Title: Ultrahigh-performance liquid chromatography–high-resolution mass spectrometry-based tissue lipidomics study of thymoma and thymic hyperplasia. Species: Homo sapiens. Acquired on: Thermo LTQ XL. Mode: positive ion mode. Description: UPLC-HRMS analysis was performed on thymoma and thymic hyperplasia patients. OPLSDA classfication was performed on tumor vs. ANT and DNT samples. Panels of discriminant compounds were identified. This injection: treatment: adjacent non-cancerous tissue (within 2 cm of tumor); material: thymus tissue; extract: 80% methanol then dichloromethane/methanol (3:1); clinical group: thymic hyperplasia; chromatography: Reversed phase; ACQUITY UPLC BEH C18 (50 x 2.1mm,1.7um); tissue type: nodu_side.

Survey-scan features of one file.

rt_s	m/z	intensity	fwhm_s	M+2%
29	414.269	1.5e4	5	-
29	1016.054	1.5e4	8	-
29	522.200	1.5e4	6	-
29	247.144	1.3e4	6	-
29	1016.304	1.3e4	9	-
29	502.321	1.2e4	6	-
29	998.551	1.1e4	7	-
29	458.295	1.0e4	7	-
29	1000.053	1.0e4	5	-
29	370.243	9.6e3	7	-
29	224.956	9.5e3	7	-
29	1021.302	7.5e3	7	-
29	634.399	6.3e3	4	-
30	476.305	6.0e4	6	-
30	481.260	4.8e4	5	-
30	169.986	4.4e4	5	-
30	140.903	3.3e4	4	-
30	520.330	2.7e4	6	-
30	229.154	2.1e4	7	-
30	525.285	1.9e4	5	-
30	198.862	1.7e4	5	-
30	422.308	1.7e4	6	-
30	608.382	1.5e4	6	-
30	569.312	1.5e4	5	-
30	1022.060	7.9e3	7	-
30	1005.047	7.3e3	5	-
30	590.371	6.8e3	5	-
30	1016.813	6.3e3	7	-
31	138.906	6.2e4	5	-
31	422.302	5.9e4	6	-
31	133.105	5.7e4	7	-
31	160.133	4.0e4	7	-
31	143.048	3.6e4	5	-
31	148.004	3.5e4	5	-
31	150.104	3.2e4	4	-
31	206.894	3.0e4	5	-
31	123.971	2.6e4	5	-
31	195.123	2.6e4	8	-
31	196.865	2.5e4	5	-
31	146.117	2.5e4	8	-
31	177.135	2.4e4	4	-
31	203.150	2.2e4	5	-
31	284.910	2.2e4	4	-
31	453.214	1.5e4	8	-
31	144.102	1.5e4	8	-
31	352.897	1.4e4	4	-
31	191.040	1.4e4	5	-
31	283.175	1.4e4	6	-
31	527.156	1.3e4	4	-
31	365.105	1.2e4	5	-
31	296.066	1.2e4	4	-
31	291.070	1.0e4	5	-
31	181.009	9.8e3	5	-
31	224.865	7.3e3	4	-
31	290.211	7.1e3	5	-
31	339.333	6.6e3	6	-
32	453.207	5.4e4	6	-
32	120.065	4.9e4	9	-
32	139.050	4.9e4	6	-
32	176.066	4.4e4	4	-
32	235.181	4.3e4	6	-
32	497.234	3.9e4	6	-
32	218.920	3.2e4	5	-
32	173.078	2.9e4	5	-
32	194.115	2.8e4	4	-
32	239.149	2.5e4	6	-
32	541.260	1.8e4	4	-
32	297.194	1.5e4	5	-
32	164.909	1.4e4	4	-
32	585.286	1.2e4	8	-
32	208.890	1.2e4	5	-
32	208.131	1.2e4	4	-
32	284.219	1.1e4	4	-
32	160.034	1.0e4	4	-
32	226.045	8.1e3	4	-
33	277.105	6.9e4	5	-
33	123.055	6.5e4	7	-
33	250.178	6.1e4	4	-
33	105.042	5.5e4	6	-
33	174.938	4.9e4	5	-
33	172.133	3.6e4	4	-
33	232.897	3.4e4	4	-
33	135.003	3.3e4	5	-
33	200.171	2.8e4	6	-
33	242.926	2.7e4	5	-
33	105.103	2.6e4	6	-
33	236.162	2.5e4	4	-
33	312.250	1.8e4	4	-
33	100.075	1.2e4	12	-
33	629.314	1.1e4	4	-
33	241.155	8.1e3	6	-
34	198.307	3.8e4	4	-
34	106.049	3.6e4	8	-
34	205.097	2.8e4	8	-
34	122.924	1.8e4	6	-
34	266.152	1.6e4	4	-
34	212.149	1.5e4	7	-
34	306.264	1.5e4	7	-
34	244.191	1.4e4	5	-
34	429.252	1.4e4	5	-
34	112.895	1.3e4	4	-
34	618.371	9.7e3	8	-
34	186.149	8.8e3	5	-
34	315.498	8.7e3	5	-
34	120.080	8.1e3	5	-
34	300.884	8.0e3	4	-
35	214.180	2.3e4	5	-
35	823.362	2.2e4	6	-
35	200.176	1.6e4	9	-
35	190.126	1.5e4	6	-
35	200.165	1.3e4	8	-
35	474.257	1.3e4	5	-
35	113.293	9.4e3	5	-
35	198.228	9.4e3	16	-
35	773.492	3.8e4	4	-
35	376.257	3.0e4	4	-
35	356.256	2.8e4	5	-
35	711.474	2.4e4	5	-
35	828.417	1.6e4	5	-
35	789.464	1.5e4	5	-
35	274.218	1.5e4	7	-
35	530.272	1.3e4	6	-
35	432.195	8.7e3	5	-
36	682.426	3.5e4	5	-
36	274.305	3.3e4	8	-
36	715.531	3.0e4	5	-
36	275.268	2.9e4	7	-
36	754.483	2.6e4	5	-
36	192.138	2.2e4	6	-
36	754.497	2.0e4	6	-
36	428.333	1.9e4	5	-
36	391.352	1.8e4	6	-
36	273.494	1.5e4	14	-
36	216.160	1.5e4	10	-
36	693.550	1.4e4	5	-
36	616.418	1.4e4	7	-
36	133.060	1.3e4	7	-
36	823.380	1.2e4	4	-
36	334.294	1.2e4	13	-
36	671.509	1.0e4	4	-
36	546.303	8.8e3	4	-
36	190.126	7.6e3	16	-
37	283.742	5.3e4	17	-
37	846.439	4.9e4	5	-
37	406.351	4.8e4	6	-
37	198.311	4.7e4	5	-
37	851.395	3.9e4	7	-
37	449.347	3.9e4	5	-
37	200.173	3.3e4	11	-
37	488.299	2.9e4	8	-
37	660.444	2.9e4	6	-
37	605.498	2.4e4	6	-
37	453.151	2.3e4	6	-
37	444.095	2.1e4	7	-
37	429.419	2.0e4	8	-
37	446.092	1.9e4	6	-
37	376.261	1.9e4	4	-
37	851.410	1.9e4	5	-
37	800.681	1.8e4	15	-
37	291.272	1.8e4	12	-
37	768.536	1.8e4	4	-
37	770.456	1.7e4	4	-
37	966.192	1.7e4	10	-
37	818.409	1.6e4	7	-
37	400.281	1.3e4	5	-
37	108.061	1.3e4	8	-
37	286.144	1.2e4	7	-
37	404.194	1.1e4	5	-
37	842.352	1.0e4	4	-
37	785.508	8.9e3	9	-
37	160.181	7.4e3	4	-
37	283.839	7.4e3	13	-
37	294.577	6.8e3	7	-
38	275.284	6.5e4	8	-
38	230.176	6.0e4	8	-
38	477.379	2.0e4	5	-
38	275.262	1.5e4	8	-
38	241.550	1.1e4	4	-
38	198.391	9.3e3	16	-
38	500.379	8.0e3	11	-
38	135.079	7.6e3	6	-
39	175.119	6.0e4	20	-
39	318.292	5.7e4	5	-
39	287.269	1.9e4	8	-
39	318.283	1.9e4	7	-
39	453.188	1.7e4	5	-
39	264.163	1.1e4	8	-
39	256.247	7.9e3	5	-
39	314.269	7.3e3	20	-
39	327.227	6.8e3	4	-
40	316.285	5.0e4	8	-
40	718.501	2.9e4	6	-
40	732.502	1.4e4	7	-
40	733.511	1.2e4	5	-
40	668.082	1.1e4	7	-
40	571.424	9.9e3	17	-
40	653.427	7.9e3	5	-
40	807.515	6.6e3	7	-
41	286.310	5.5e4	6	-
41	274.246	3.8e4	10	-
41	244.264	2.9e4	7	-
41	274.240	2.8e4	4	-
41	324.274	2.7e4	5	-
41	600.423	2.5e4	6	-
41	668.072	2.5e4	8	-
41	294.243	1.6e4	8	-
41	213.149	1.6e4	7	-
41	156.077	1.6e4	17	-
41	675.440	1.3e4	5	-
41	273.262	1.3e4	4	-
41	544.404	1.1e4	4	-
41	297.290	1.0e4	7	-
41	199.133	9.9e3	7	-
41	631.413	9.8e3	5	-
41	456.351	9.8e3	4	-
41	343.296	9.6e3	5	-
41	763.992	9.5e3	6	-
41	555.524	9.1e3	4	-
41	474.285	8.6e3	6	-
41	793.244	6.6e3	4	-
42	397.269	4.8e4	6	-
42	256.264	2.5e4	5	-
42	278.247	2.3e4	9	-
42	460.285	2.0e4	5	-
42	741.478	1.8e4	6	-
42	483.247	1.7e4	8	-
42	385.269	1.7e4	6	-
42	719.965	1.4e4	7	-
42	716.507	1.3e4	5	-
42	450.203	1.2e4	6	-
42	697.450	1.1e4	5	-
42	786.008	7.8e3	7	-
43	390.357	6.9e4	5	-
43	280.248	1.6e4	5	-
43	704.513	1.3e4	5	-
44	482.368	6.5e4	6	-
44	572.435	5.9e4	6	-
44	526.394	5.6e4	5	-
44	504.380	5.6e4	5	-
44	616.461	4.1e4	5	-
44	902.674	2.1e4	6	-
44	616.174	2.0e4	6	-
44	620.435	2.0e4	6	-
44	341.243	1.6e4	5	-
44	946.700	1.4e4	13	-
44	669.075	1.3e4	7	-
44	598.451	1.2e4	8	-
44	556.404	1.0e4	4	-
44	505.311	1.0e4	4	-
44	593.364	8.9e3	5	-
44	990.728	8.4e3	11	-
44	294.206	6.9e3	5	-
44	576.409	4.1e4	6	17
44	438.342	4.1e4	6	-
44	315.301	4.1e4	6	-
44	814.622	3.5e4	6	-
44	619.162	3.3e4	12	-
44	858.649	2.3e4	7	-
44	314.342	2.0e4	7	-
44	660.487	1.7e4	6	-
44	336.230	1.7e4	8	-
44	664.461	1.1e4	5	-
44	716.518	1.0e4	5	-
44	656.492	8.1e3	6	-
45	460.354	5.2e4	6	-
45	258.280	4.1e4	6	-
45	318.241	3.5e4	6	-
45	416.329	3.2e4	6	-
45	317.115	2.7e4	5	-
45	320.256	2.4e4	8	-
45	334.214	2.3e4	7	-
45	509.286	1.7e4	5	-
45	286.274	1.4e4	8	-
45	636.397	1.3e4	6	-
45	646.148	1.3e4	11	-
45	706.206	1.1e4	8	-
45	635.157	1.0e4	13	-
45	638.328	9.2e3	6	-
45	636.164	9.0e3	5	-
45	232.206	8.6e3	4	-
45	130.086	7.0e3	5	-
46	678.212	6.2e4	9	-
46	650.475	5.9e4	6	-
46	682.544	5.5e4	6	-
46	726.571	4.5e4	6	-
46	770.597	4.0e4	6	-
46	638.519	3.9e4	6	-
46	301.141	2.8e4	5	-
46	324.217	2.3e4	6	-
46	694.499	2.0e4	5	-
46	205.086	1.9e4	6	-
46	416.267	1.8e4	6	-
46	465.260	1.7e4	6	-
46	592.371	1.6e4	7	-
46	421.234	1.5e4	6	-
46	460.292	1.5e4	8	-
46	332.331	1.5e4	14	-
46	394.316	1.4e4	6	-
46	272.296	1.3e4	6	-
46	449.287	1.2e4	6	-
46	370.331	1.2e4	6	-
46	214.253	1.1e4	13	-
46	702.498	1.1e4	6	-
46	377.209	1.1e4	4	-
46	680.423	8.7e3	5	-
46	654.130	8.4e3	6	-
46	714.534	8.0e3	5	-
46	526.289	7.9e3	9	-
46	468.351	7.8e3	8	-
47	384.311	6.5e4	5	-
47	428.337	6.0e4	6	-
47	664.159	4.8e4	8	-
47	321.149	4.7e4	5	-
47	377.005	3.5e4	6	-
47	232.173	3.3e4	6	-
47	424.342	3.2e4	6	-
47	354.336	3.2e4	6	-
47	672.487	3.0e4	6	-
47	472.362	2.8e4	6	-
47	405.260	1.9e4	5	-
47	658.471	1.8e4	6	-
47	369.125	1.6e4	6	-
47	375.006	1.3e4	6	-
47	830.618	1.3e4	5	-
47	637.414	1.1e4	7	-
47	680.484	1.0e4	8	-
47	371.327	7.1e3	6	-
48	544.339	7.2e4	6	-
48	422.303	6.7e4	18	-
48	570.420	3.9e4	6	-
48	592.433	3.4e4	6	-
48	550.466	3.1e4	4	-
48	594.492	3.0e4	6	-
48	284.295	2.8e4	6	-
48	414.182	1.8e4	5	-
48	386.151	1.6e4	5	-
48	636.459	1.5e4	8	-
48	1106.812	1.4e4	5	-
48	379.002	1.3e4	6	-
48	291.253	1.3e4	5	-
48	547.401	1.2e4	6	-
48	281.296	1.2e4	6	-
48	634.451	1.1e4	6	-
48	542.424	9.8e3	5	-
48	534.285	8.9e3	5	-
49	974.734	6.7e4	6	13
49	112.087	4.9e4	19	-
49	418.389	4.8e4	6	-
49	548.406	4.3e4	6	-
49	614.446	3.2e4	7	-
49	1018.759	3.0e4	6	-
49	318.315	2.7e4	6	-
49	384.338	2.3e4	16	-
49	284.332	2.1e4	7	-
49	1062.785	1.8e4	6	-
49	506.440	1.7e4	6	-
49	462.414	1.5e4	6	-
49	864.622	1.3e4	6	-
49	498.398	1.2e4	6	-
49	1150.838	1.1e4	4	-
49	454.372	1.1e4	6	-
49	506.848	8.5e3	6	-
49	242.175	6.9e3	15	-
49	264.254	6.9e3	6	-
49	572.334	6.7e3	4	-
50	342.373	4.3e4	6	-
50	548.334	2.6e4	6	-
50	530.286	1.5e4	6	-
50	444.404	1.4e4	6	-
50	324.290	1.4e4	11	-
50	546.398	1.3e4	5	-
50	590.425	1.3e4	5	-
50	463.342	1.3e4	5	-
50	251.144	1.0e4	20	-
50	304.249	8.3e3	6	-
50	521.353	7.6e3	6	-
50	966.157	7.0e3	6	-
51	776.571	3.7e4	6	-
51	506.286	2.1e4	7	-
51	820.596	2.1e4	6	-
51	410.347	1.3e4	7	-
51	316.309	1.3e4	7	-
51	546.355	1.1e4	6	-
51	369.347	9.2e3	11	-
51	443.395	7.2e3	10	-
51	908.646	7.0e3	5	-
52	576.331	6.7e4	5	-
52	550.445	5.5e4	7	-
52	732.545	4.4e4	7	-
52	353.120	3.0e4	6	-
52	746.560	3.0e4	6	-
52	198.312	2.0e4	6	-
52	322.295	1.8e4	7	-
52	790.587	1.7e4	7	-
52	366.321	1.7e4	7	-
52	531.272	1.3e4	8	-
52	834.612	1.1e4	7	-
52	392.257	7.6e3	6	-
52	761.550	6.4e3	5	-
53	400.342	7.1e4	6	-
